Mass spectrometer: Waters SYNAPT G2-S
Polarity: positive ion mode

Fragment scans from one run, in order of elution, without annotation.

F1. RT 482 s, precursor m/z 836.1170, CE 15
70.0645 52
84.0806 70
86.0966 100
110.0713 44
120.0808 94
129.1021 99
136.0748 65
370.9036 41
712.2001 52
716.2306 31
753.8064 59
758.9847 37
760.8469 84
765.1430 48
771.3546 39
779.3817 43
780.8491 71
783.2938 31
785.7314 33
790.0901 30
790.8130 39
799.1918 50
799.6582 43
807.4406 37
819.3575 33
819.8091 30
820.4572 30
821.1010 34
822.1162 75
822.8215 33
824.7527 33
827.3987 33
828.7541 34
830.7962 31
833.4673 33
833.7509 40

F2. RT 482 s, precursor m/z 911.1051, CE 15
70.0652 55
72.0812 46
86.0961 39
120.0804 65
129.1014 56
136.0744 44
223.1129 39
692.7577 43
753.5760 68
765.3534 41
765.5419 40
767.5314 59
777.9080 48
780.2056 64
807.8273 39
833.9911 42
846.1290 42
850.0798 41
851.2369 40
854.1055 43
856.6241 53
859.8825 42
862.7454 52
867.9903 43
869.8622 53
873.4533 55
876.8295 78
886.9576 45
895.2328 46
895.5593 50
898.2677 78
900.9957 39
903.4595 42
905.8376 43
908.1101 100
909.0834 47

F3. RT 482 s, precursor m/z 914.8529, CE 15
70.0656 37
84.0810 37
86.0963 49
120.0810 88
129.1023 100
136.0758 46
765.5624 54
781.0443 43
818.4169 58
823.3376 37
832.4763 43
837.3766 34
847.0938 47
853.5013 74
854.7273 33
858.1221 39
868.1691 36
879.0062 38
882.4739 53
883.9567 48
884.9892 37
889.4363 53
889.7100 47
893.0199 33
895.0323 49
895.5602 46
896.5405 63
897.8052 36
903.6393 36
906.4822 44
906.6895 63
908.2419 51
909.5683 43
909.6925 32
910.6877 76
912.8272 47

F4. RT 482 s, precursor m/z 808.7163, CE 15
70.0647 63
84.0805 100
86.0965 82
110.0707 71
120.0809 86
129.1022 99
136.0747 74
627.0833 34
657.2353 35
693.9886 59
713.5773 39
721.4603 57
721.7978 48
722.3762 37
735.1885 36
745.3644 33
751.3477 41
753.8947 59
756.5179 67
762.4084 33
767.1728 36
769.2199 45
770.3146 44
777.9587 45
778.8496 83
782.0895 45
784.5017 33
786.4534 87
788.8716 40
794.2382 34
795.5273 56
797.9439 37
801.3188 51
803.6104 56
805.1508 37
807.1443 51

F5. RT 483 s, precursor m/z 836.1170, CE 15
70.0655 70
72.0809 42
84.0808 92
86.0965 89
120.0800 52
129.1016 100
136.0747 70
627.0602 39
654.9745 66
688.9053 38
717.1500 58
717.3741 36
724.1001 39
729.9890 59
743.3222 42
749.8406 41
751.3719 57
764.5426 50
771.3784 42
778.7679 45
783.2709 49
786.5562 45
788.7153 46
789.5149 35
797.8427 53
803.6782 53
805.0903 46
812.8574 45
818.6796 38
825.1283 48
825.5603 40
827.5334 38
828.7712 35
829.4628 45
832.0031 51
833.6432 36

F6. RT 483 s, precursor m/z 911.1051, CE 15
70.0648 49
84.0806 48
86.0966 58
120.0806 72
129.1026 78
136.0749 70
263.9283 62
700.7480 41
736.2522 51
747.2342 48
765.1718 41
783.9474 47
788.0777 58
797.2099 41
827.8413 74
829.0244 44
840.5314 49
840.6410 45
844.2465 51
851.4242 70
854.7343 72
856.6141 48
864.0727 73
878.6538 51
881.0978 50
882.4974 62
883.6403 44
885.2130 53
886.5820 50
887.7275 73
896.8469 61
899.9814 51
904.6014 42
906.9859 100
908.1364 47
908.7917 66

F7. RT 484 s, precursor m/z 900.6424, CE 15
59.0859 84
60.0645 51
71.9362 80
92.9175 66
108.9174 51
119.1389 70
120.0812 71
136.0741 73
138.9440 49
152.0954 52
258.9410 69
318.3465 58
737.6143 70
779.4218 50
779.9515 61
795.5966 49
798.2225 72
800.4070 55
806.2880 73
811.1861 68
812.7140 69
816.4167 63
816.5798 73
832.6375 58
854.5718 46
857.6734 53
859.4274 46
859.4706 100
869.2208 78
871.5236 53
874.3522 57
876.5494 58
889.3442 64
891.1692 52
894.4780 52
896.0081 52

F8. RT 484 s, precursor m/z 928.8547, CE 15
76.0411 44
86.0966 44
120.0803 100
129.1019 67
136.0751 58
151.0371 64
238.7451 48
242.2429 39
758.5876 42
765.1959 61
767.3801 51
813.5348 44
834.2349 39
839.1298 57
850.4423 38
859.8683 39
865.5068 66
866.6708 39
869.2884 67
875.1718 53
876.1678 42
880.0667 52
883.6157 81
884.9525 40
886.6472 44
892.0656 57
904.8229 37
907.6357 72
909.5838 67
917.7732 77
917.8756 75
919.1238 48
922.6160 43
926.8928 39
927.1409 77
927.2088 39

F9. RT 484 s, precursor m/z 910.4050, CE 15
52.0354 54
84.0802 57
86.0972 59
120.0800 74
129.1017 51
136.0756 72
647.5212 41
731.4125 44
734.5900 45
759.9391 61
784.6472 44
797.9543 42
803.4141 51
809.1690 43
829.2004 100
840.3539 88
842.6199 84
853.9197 51
865.3972 43
869.1175 46
873.1882 59
876.8245 53
881.9501 43
884.6924 59
885.7578 54
886.0997 49
887.0046 48
891.5281 43
898.4983 59
903.5432 64
903.9791 45
904.9532 77
907.0943 51
907.7194 44
908.3625 45
908.8527 53

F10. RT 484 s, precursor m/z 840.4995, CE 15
70.0654 63
84.0437 38
84.0805 58
86.0964 100
110.0706 39
120.0807 95
129.1015 99
136.0761 84
652.1462 40
675.3424 37
731.4706 43
737.0443 44
737.3845 60
743.6887 43
749.8932 43
753.4848 40
772.8723 37
792.1472 44
792.4283 43
792.9152 37
801.1049 38
801.7061 38
803.1544 47
813.3549 34
817.5854 48
817.9023 50
824.0473 38
825.6545 38
826.2952 40
828.1793 43
833.5854 42
833.9396 51
837.8795 36
838.1966 64
838.2912 35
838.9714 41

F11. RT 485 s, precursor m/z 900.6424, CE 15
70.0647 51
86.0959 65
110.0704 47
120.0811 100
129.1026 62
136.0755 95
792.5485 72
799.7352 45
800.3580 54
801.2043 87
807.3771 50
827.6151 43
829.7127 50
836.5289 65
837.1674 65
843.5471 45
844.5132 47
860.5774 50
863.3597 57
866.6612 53
869.4746 70
874.0160 62
876.2635 50
879.3715 50
882.8225 74
884.1823 48
885.1586 42
886.2346 45
887.6031 57
887.9681 52
892.1962 79
894.2352 92
894.5323 47
897.3467 72
897.6115 72
898.6296 66

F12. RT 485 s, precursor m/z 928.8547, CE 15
70.0650 46
86.0962 89
120.0811 68
129.1019 85
136.0753 50
752.5884 56
776.6697 49
806.0156 45
817.5729 93
817.8226 42
820.9887 45
830.3207 47
840.0348 42
844.8290 53
847.3950 81
859.2170 50
862.9110 76
872.2947 47
884.7128 60
885.8350 43
888.7118 47
894.5689 43
902.4562 46
916.4993 42
917.5462 51
918.2971 52
921.1243 75
921.1788 42
921.3553 42
923.3088 54
924.4493 100
925.4395 42
925.9928 70
926.2444 74
926.7430 56
927.0894 42

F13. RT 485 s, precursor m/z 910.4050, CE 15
84.0811 44
86.0965 83
120.0816 75
129.1021 100
136.0769 54
389.3039 57
766.8323 84
797.7411 44
808.4144 48
809.7371 58
816.6179 39
819.9338 46
826.7534 43
842.9877 48
856.4736 71
860.0480 47
863.3195 47
863.3575 45
865.4379 40
868.2025 39
872.2078 46
874.2990 47
883.5370 50
886.1527 44
887.4572 55
889.0833 40
889.3779 57
892.1321 85
896.2036 46
900.5237 51
902.4365 49
904.8414 64
907.0092 75
908.3920 48
908.6332 64
908.6884 50

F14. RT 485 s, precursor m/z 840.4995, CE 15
70.0647 41
84.0808 59
86.0964 71
110.0700 41
120.0808 77
129.1021 100
136.0756 80
159.0923 42
611.5208 37
675.2242 34
734.2800 33
752.8256 31
753.7959 44
765.8392 31
770.1347 68
779.5166 33
783.8847 31
794.1755 53
799.8290 41
802.1297 34
806.7912 33
811.2574 41
814.7486 53
816.0917 47
820.4595 83
820.8947 32
824.8978 32
826.4521 42
830.3218 33
832.6970 31
833.1113 31
833.1782 47
834.5117 34
836.4580 44
837.4180 63
838.4235 32

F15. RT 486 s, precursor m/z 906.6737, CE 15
52.0360 44
60.9765 76
66.0620 59
68.0030 47
73.0814 71
93.9129 79
104.8962 45
120.0809 78
129.1017 46
140.0909 63
159.0303 66
172.9088 54
176.0769 67
183.8124 68
185.9851 60
198.1275 79
237.2425 56
571.0051 59
711.6986 49
764.7854 56
777.4513 100
798.3919 52
802.7174 47
812.4343 46
815.5060 47
825.5980 55
847.7098 52
852.1028 59
855.5278 71
863.1233 66
866.5881 55
883.3140 66
884.1751 45
888.9747 78
896.0527 74
904.4826 46

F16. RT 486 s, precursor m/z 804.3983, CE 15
70.0653 37
72.0804 32
84.0439 46
84.0803 81
86.0963 71
110.0720 39
120.0812 80
129.1014 82
136.0757 100
159.0919 40
183.1501 34
283.2233 32
529.9893 55
650.1709 37
657.1501 52
658.6349 30
670.0696 30
711.7078 36
716.1746 54
748.8461 30
750.7548 32
759.2243 37
765.7934 33
766.8616 33
772.2310 36
772.6503 31
776.0132 32
784.0322 30
788.5616 52
789.0439 35
790.7532 43
793.1565 39
794.2635 32
799.1686 45
800.2056 52
802.1474 72

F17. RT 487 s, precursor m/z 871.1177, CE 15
70.0649 65
84.0808 97
86.0964 88
110.0714 66
120.0801 92
129.1011 100
136.0752 83
157.8187 94
695.4683 51
725.4252 56
763.1448 48
772.7578 90
779.3597 51
806.6486 56
809.8546 48
810.2234 54
811.4294 62
812.0833 61
813.9713 49
823.6687 67
828.4876 50
830.6486 62
843.5419 50
846.7111 54
847.0391 50
847.8870 49
852.6923 74
858.0961 80
858.3585 58
860.9744 49
863.4341 65
863.9404 54
863.9822 50
867.1592 57
867.4980 57
868.4844 48

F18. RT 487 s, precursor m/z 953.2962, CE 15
86.0965 57
110.0711 41
120.0801 68
129.1017 55
136.0759 55
745.7902 55
816.1255 54
816.3995 43
840.2504 40
842.9467 45
848.7038 45
880.5541 54
887.8486 47
896.7020 45
901.1960 44
901.5620 40
911.3790 50
921.7928 54
922.4075 100
922.4293 49
923.7246 51
925.4043 51
939.0994 68
939.5421 46
941.5759 71
943.8193 54
946.8687 42
949.5243 89
950.3881 83
950.8793 41
951.1005 62
951.2253 49
951.5851 45
951.7002 49

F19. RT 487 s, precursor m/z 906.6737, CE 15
70.0648 47
84.0801 54
86.0964 95
129.1022 85
610.2588 43
695.5818 45
727.7360 45
761.0149 43
763.7637 65
787.5695 56
812.9881 48
823.2256 66
838.9580 43
844.0052 46
848.8566 45
849.2099 43
850.9351 70
863.1653 100
864.2565 65
869.5044 75
870.4713 49
872.0455 69
873.1688 55
874.6959 53
874.9585 65
876.2712 52
877.8203 47
882.1871 53
884.8269 47
885.3912 50
890.1667 43
896.2229 93
899.6637 49
904.2833 57
904.8625 44
904.9457 80

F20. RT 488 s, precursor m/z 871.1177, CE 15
70.0651 76
86.0967 76
110.0712 56
120.0805 92
129.1016 91
136.0751 52
159.0901 60
608.3785 57
671.1550 61
740.8592 84
743.4726 52
746.9020 54
769.6348 68
773.2222 49
780.8660 53
802.6324 48
810.6758 100
817.5135 59
817.9041 53
821.4135 56
828.7091 50
834.3077 48
841.5941 48
844.7511 85
859.3057 54
861.9438 66
865.7059 50
866.5679 68
867.2448 58
867.4044 79
867.5989 53
867.7409 55
869.3824 61
869.4410 54
869.5710 49
871.1251 69

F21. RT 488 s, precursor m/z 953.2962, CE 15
86.0962 81
120.0808 73
129.1016 100
136.0750 61
751.1334 89
820.2549 88
858.7573 65
867.9260 91
873.0461 60
878.6567 73
883.3116 85
888.7074 86
891.4108 69
909.0045 81
911.7412 68
912.1016 64
914.4066 65
916.0517 88
926.9026 89
930.2331 79
930.3903 60
940.2758 72
940.8083 72
942.0154 66
945.7429 82
946.3815 62
948.0073 85
948.6445 60
949.9712 69
951.3196 82
951.4706 64
953.2930 91

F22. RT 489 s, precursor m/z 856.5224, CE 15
52.9687 60
53.9608 71
62.8893 59
72.0099 71
73.9784 86
74.8882 66
77.0539 54
77.1034 57
84.0814 54
86.0967 68
98.9052 90
107.0120 59
115.8500 75
120.0805 58
125.0708 62
129.1016 73
136.0758 53
144.0518 72
152.9046 51
171.9018 67
182.1206 65
293.7668 62
714.2891 61
714.3913 66
741.7465 53
761.0424 94
776.4187 75
783.6916 56
806.7828 57
813.3062 54
816.9421 84
817.7822 100
825.5703 56
838.8214 82
850.5243 57
851.1824 77

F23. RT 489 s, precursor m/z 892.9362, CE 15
72.0804 37
84.0807 63
86.0960 75
110.0711 54
120.0806 100
129.1022 83
136.0754 81
177.1368 36
194.1084 64
271.1877 40
659.0145 41
692.8721 53
773.5637 50
780.5195 63
799.0182 38
819.0052 63
819.2766 40
834.9589 47
835.1566 39
844.4624 39
848.8406 64
869.1549 38
869.4160 43
870.3784 55
872.6179 82
873.6356 75
874.2162 39
876.0232 37
879.9762 39
883.4714 36
887.8293 56
888.1293 64
888.4274 39
889.0371 79
889.9525 36
890.7262 38

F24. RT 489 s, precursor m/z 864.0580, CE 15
70.0649 68
84.0805 66
86.0964 97
120.0801 98
129.0990 37
129.1033 45
136.0750 100
695.7571 36
733.6979 52
740.6208 47
771.0391 38
771.6018 39
773.2786 52
788.8148 44
798.6182 39
801.7042 58
802.4108 43
804.3727 53
804.8680 40
811.4987 37
818.0605 40
825.0742 53
825.9497 51
832.8417 59
839.0201 38
841.4884 36
842.3450 36
851.1700 37
853.2675 45
854.1117 38
854.9362 51
855.5628 61
856.0199 38
857.6865 53
858.0405 49
860.7150 90

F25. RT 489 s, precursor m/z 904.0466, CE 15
86.0963 100
110.0718 47
120.0804 86
129.1015 77
136.0755 79
727.1628 51
773.0765 48
799.6100 54
812.1365 52
819.4705 46
827.4843 72
840.3480 73
842.2451 47
850.4354 66
860.1162 48
865.4440 62
868.1805 54
870.8781 89
872.0847 52
874.3187 89
876.4315 67
876.7113 71
880.1575 60
886.6860 51
887.0832 52
889.5259 46
890.8494 68
891.6047 94
892.8843 52
893.5991 58
898.9268 47
899.4740 52
899.6235 52
900.3759 48
900.4844 53
901.7046 45

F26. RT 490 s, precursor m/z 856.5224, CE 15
70.0648 50
84.0435 32
84.0807 42
86.0962 97
101.0711 33
110.0704 38
120.0801 100
129.1018 79
136.0757 48
657.1996 45
676.9482 37
708.1384 29
734.1129 30
758.3673 42
759.1025 34
772.1053 38
780.5436 35
784.8317 36
790.9946 32
795.9102 34
810.9123 68
813.2964 36
820.0505 34
827.5416 53
830.9182 45
833.9122 33
837.5381 37
839.6108 29
840.9896 47
841.8328 66
842.9238 36
843.7183 49
844.9454 32
851.4803 48
852.1486 39
853.5073 37

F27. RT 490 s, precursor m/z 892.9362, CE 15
84.0811 34
86.0968 63
110.0710 36
120.0804 76
129.1023 100
136.0759 41
733.3131 34
749.5279 73
750.0962 45
766.8292 55
820.4315 37
825.4879 46
830.0128 32
832.6295 36
833.0312 34
833.0817 42
833.6115 42
843.0067 34
852.0437 44
852.8797 40
856.1642 43
860.3950 31
868.4811 59
872.1302 68
874.9415 33
879.0231 39
881.6476 50
882.1538 41
882.2858 50
882.9572 35
885.5322 39
889.4321 38
890.0800 43
890.8769 56
891.1265 46
891.4175 50

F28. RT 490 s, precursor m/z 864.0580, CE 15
70.0653 84
72.0813 41
84.0809 79
86.0964 98
110.0712 49
120.0805 67
129.1025 68
136.0742 44
159.0904 46
596.1577 36
691.5655 40
698.0396 60
713.6474 39
715.3575 35
735.0808 64
772.9857 39
785.6575 39
802.6993 49
809.9978 48
812.8417 42
822.3404 47
824.6437 55
825.8411 59
827.3196 47
834.1226 57
840.3711 36
846.5612 38
847.3837 44
848.2012 36
849.4366 39
850.4324 100
853.0084 80
855.9257 38
858.1531 37
858.4707 36
862.0750 64

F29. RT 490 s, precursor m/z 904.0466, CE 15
70.0649 77
84.0805 54
86.0965 84
110.0707 48
120.0804 93
129.1022 90
136.0749 96
746.3150 73
777.7902 47
787.1281 72
804.4243 60
808.9344 55
819.3573 45
827.4992 100
850.5595 49
851.0193 88
856.0000 45
856.9435 65
865.1873 46
866.0955 68
866.9113 52
868.3475 45
869.1703 64
872.4197 56
877.7014 46
883.2661 82
884.5112 59
886.5036 88
892.9007 49
895.6376 65
896.5603 50
898.9740 51
901.4448 51
901.5394 56
901.9100 47
902.4426 70

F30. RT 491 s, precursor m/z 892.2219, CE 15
56.0584 49
65.0934 61
70.0653 58
73.0433 47
76.0728 51
80.9255 61
84.0808 51
86.0962 53
110.9986 51
112.9802 44
120.0802 100
129.1017 72
136.0751 45
141.8854 51
263.8207 53
710.9175 50
727.4442 54
762.6649 66
790.0933 62
792.1577 45
803.0806 52
808.5267 44
813.0744 61
815.7305 46
823.8500 47
839.7841 45
846.7781 45
862.0314 83
862.0655 45
862.2770 58
864.3050 46
871.4838 44
874.4394 50
874.9357 54
878.2088 54
890.0013 63

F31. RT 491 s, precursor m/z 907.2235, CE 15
70.0653 57
84.0806 95
86.0964 71
120.0799 62
129.1015 50
135.1111 51
136.0766 100
165.0854 71
268.7245 75
318.0949 52
788.9299 40
795.6500 53
810.3151 43
815.0877 60
823.6273 87
828.4956 85
831.5355 62
834.6042 45
837.1995 40
847.1783 53
851.1826 41
858.9242 54
865.2390 51
868.7402 52
880.7150 57
880.7586 46
887.2838 91
888.7069 68
892.8274 97
896.1545 48
897.4905 40
897.6447 53
900.7139 61
900.8607 47
901.4870 39
903.2285 46

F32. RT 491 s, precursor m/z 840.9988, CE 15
70.0648 44
84.0441 30
84.0801 65
86.0967 100
110.0706 28
120.0799 93
129.1018 94
136.0755 71
159.0900 45
181.7807 37
690.7311 32
717.4465 27
743.1516 32
743.7213 35
756.1918 31
768.4596 35
770.1836 36
772.1646 30
789.1282 30
796.5251 28
798.0285 54
801.6036 32
804.4294 31
805.4633 30
815.7744 33
815.8821 36
819.6307 30
821.6760 38
823.2259 58
825.1147 52
825.4363 34
831.1968 42
831.9716 59
833.3593 43
839.3742 31
839.4902 43

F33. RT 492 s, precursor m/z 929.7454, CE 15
70.0647 45
84.0805 52
86.0969 69
120.0815 100
129.1016 88
136.0759 47
240.0931 51
760.0297 49
790.9333 57
810.5575 79
821.2594 45
834.2588 49
850.1118 90
851.4188 54
855.3413 47
856.9803 63
857.0398 60
867.0002 78
872.9836 87
878.0707 47
887.8318 43
896.6450 46
900.3407 52
903.2381 87
910.3715 48
912.0980 47
919.9971 66
923.0530 76
923.2327 58
923.5274 63
924.0519 64
924.6022 56
925.0628 50
926.8889 53
927.1744 56
927.9500 48

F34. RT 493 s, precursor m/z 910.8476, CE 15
70.0647 46
86.0964 52
120.0803 42
129.1021 63
136.0756 50
583.3203 38
616.0457 42
733.6129 45
767.3017 46
814.3281 81
814.5886 49
815.2436 78
818.7299 55
826.3602 40
832.1381 100
832.8528 43
843.8340 41
847.8385 55
857.2642 35
859.9664 40
867.2950 38
869.9341 64
872.5955 43
881.2886 66
881.4382 38
882.1198 53
883.5074 37
886.5750 43
894.2856 39
897.2768 37
902.3633 41
902.4069 34
904.0527 40
908.0772 41
908.2995 38
908.5098 39

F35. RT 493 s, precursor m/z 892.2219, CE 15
70.0646 36
84.0807 37
86.0965 62
110.0706 36
120.0809 100
129.1020 96
136.0759 70
690.1855 49
739.0578 79
764.4149 56
776.4690 45
812.4807 41
818.2415 40
823.8149 41
826.1641 57
827.8345 46
838.4014 48
844.7421 46
846.4275 49
849.6354 84
851.1015 41
852.1907 40
853.5729 60
854.1760 40
863.2575 39
865.5516 38
868.6279 75
869.0182 39
877.3587 93
877.8551 45
878.4595 44
883.5211 54
886.9984 35
888.7001 41
890.5109 62
890.5316 61

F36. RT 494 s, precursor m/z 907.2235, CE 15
70.0652 55
84.0803 61
86.0964 60
120.0807 75
129.1015 100
136.0751 53
779.8789 47
799.3306 40
807.0333 36
807.1907 53
807.4056 41
808.7231 79
813.6781 35
815.4558 53
832.0682 38
839.7499 49
845.6272 92
848.5962 73
860.4102 48
861.4348 36
863.5200 37
865.8704 40
869.2850 47
874.8788 39
878.0710 96
884.5898 47
888.8400 42
889.8008 49
897.6830 53
898.4729 38
899.8265 58
900.3627 38
900.9454 51
901.4488 57
904.2717 55
905.2202 52

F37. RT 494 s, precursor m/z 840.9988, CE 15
70.0651 43
84.0438 34
84.0813 54
86.0967 82
110.0704 57
120.0809 85
129.1018 100
136.0758 70
654.9916 32
699.3988 35
728.3362 34
734.9083 51
748.2956 30
753.3168 38
755.0040 33
763.7850 38
766.8984 30
767.3999 31
768.9395 43
771.6985 48
773.9782 68
790.3134 86
794.6435 36
797.8333 43
807.5098 41
808.6793 41
820.2325 39
821.9335 41
822.1226 38
822.4385 38
822.6241 36
825.4365 36
827.6086 32
828.9466 52
839.1469 30
839.1863 34

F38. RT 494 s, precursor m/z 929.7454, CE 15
70.0649 54
84.0803 67
86.0967 79
110.0711 50
120.0805 78
129.1022 66
136.0752 65
733.3880 62
780.7758 61
782.4929 54
794.9857 47
796.8337 62
815.8676 49
821.8348 48
823.3387 53
825.9747 61
826.4468 71
827.7883 51
842.2018 53
851.4512 48
860.6429 53
881.6948 50
883.7011 52
884.4499 45
906.0682 43
907.5421 42
909.4527 47
910.9164 76
911.8975 43
919.9261 88
921.9415 98
924.0905 100
924.2963 58
926.4895 52
927.0420 54
928.1387 43

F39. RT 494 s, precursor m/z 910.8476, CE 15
70.0644 40
84.0803 59
86.0961 53
120.0808 100
129.1021 87
136.0757 45
159.0911 43
723.5599 60
749.9062 39
761.1867 57
799.9274 45
805.4894 49
823.7428 66
837.6993 55
854.4016 65
864.3560 43
882.5881 42
882.9352 59
885.7222 71
888.6402 41
888.7764 48
889.8019 41
890.1550 43
890.3608 37
891.4955 44
892.5792 54
894.6204 46
895.9122 67
897.9193 54
898.5583 55
904.6274 47
905.0285 48
905.4946 51
906.8190 44
906.8377 50
907.8224 84

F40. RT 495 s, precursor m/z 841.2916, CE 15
51.9146 58
56.9809 100
57.9441 61
60.9753 48
61.0019 47
67.9551 52
71.0475 44
73.9603 63
79.9077 87
84.0807 70
86.0957 67
91.9865 58
93.0755 49
93.1310 60
95.0437 55
100.1005 53
107.0098 53
111.0259 45
115.9463 45
120.0807 79
122.1242 45
129.1017 85
133.1642 44
136.0758 55
191.1301 63
230.1483 49
250.7813 52
279.6989 57
435.0680 46
582.6451 51
744.1522 44
762.4762 46
774.8482 70
816.9283 60
822.6677 54
831.0202 94
